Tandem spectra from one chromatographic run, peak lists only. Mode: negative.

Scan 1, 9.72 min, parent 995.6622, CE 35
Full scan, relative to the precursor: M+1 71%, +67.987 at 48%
112.985   100
184.880   54
218.857   67
245.213   60
266.299   60
447.304   65

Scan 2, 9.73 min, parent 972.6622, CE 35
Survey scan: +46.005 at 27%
126.073   11
185.022   15
230.733   16
299.904   15
338.004   17
469.353   18
777.552   52
794.560   20
795.561   100
909.648   38

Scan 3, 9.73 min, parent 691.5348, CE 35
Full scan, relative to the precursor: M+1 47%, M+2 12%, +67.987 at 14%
140.818   2
185.951   2
323.973   3
365.341   2
477.953   3
554.255   2
627.519   3
628.521   80
646.531   100
646.610   23

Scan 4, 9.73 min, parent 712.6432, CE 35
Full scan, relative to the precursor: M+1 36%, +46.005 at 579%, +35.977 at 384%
84.066   9
87.093   10
118.051   15
130.051   9
140.029   9
170.081   9
186.220   9
251.307   8
267.232   10
267.952   10
304.914   17
374.292   25
404.996   8
410.365   15
508.210   10
521.168   8
542.125   10
666.645   17
712.649   100

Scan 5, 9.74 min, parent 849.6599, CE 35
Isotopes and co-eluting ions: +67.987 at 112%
92.124   12
95.078   13
102.872   16
145.011   21
175.130   23
186.148   23
196.137   24
211.881   28
506.140   29
635.596   27
795.552   33
799.667   100

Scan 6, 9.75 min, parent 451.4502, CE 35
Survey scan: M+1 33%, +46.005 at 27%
70.102   5
98.117   6
99.910   5
143.843   5
160.999   5
167.045   5
170.922   5
229.175   5
238.753   6
451.451   100

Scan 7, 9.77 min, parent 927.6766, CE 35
109.125   55
110.956   50
112.985   100
172.825   88
173.135   70
329.227   91
367.037   83
498.828   84
892.349   97

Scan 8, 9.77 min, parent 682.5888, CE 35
83.013   91
96.123   84
115.076   79
139.844   90
355.973   88
366.223   87
515.110   100

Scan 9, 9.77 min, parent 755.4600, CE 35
88.102   5
93.996   5
97.117   5
190.014   8
197.227   9
241.213   10
304.874   12
336.242   10
482.987   11
505.321   17
577.358   100
619.407   43
692.420   11
709.453   85
709.651   60

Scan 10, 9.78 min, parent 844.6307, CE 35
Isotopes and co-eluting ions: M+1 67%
111.927   47
142.075   67
227.039   85
298.288   91
322.397   72
414.774   81
432.674   82
558.043   78
746.943   100

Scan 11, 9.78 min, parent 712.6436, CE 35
107.856   33
159.013   34
256.093   38
259.135   32
304.914   91
440.890   47
523.259   36
562.358   38
666.598   54
691.662   42
712.650   100

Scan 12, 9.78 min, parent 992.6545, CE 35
102.892   49
102.967   43
109.956   49
112.985   78
119.973   55
126.136   74
158.048   87
160.112   70
227.284   86
263.946   73
290.322   78
302.358   100
421.808   97
654.065   84

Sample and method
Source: Homo sapiens
MS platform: Obitrap ID-X Tribrid
Method: HILIC, negative ESI, metabolomics
Material: tibial bone
Clinical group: deceased body donor
Decomposition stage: Skeletonised
Time: 872 days post-mortem
Project: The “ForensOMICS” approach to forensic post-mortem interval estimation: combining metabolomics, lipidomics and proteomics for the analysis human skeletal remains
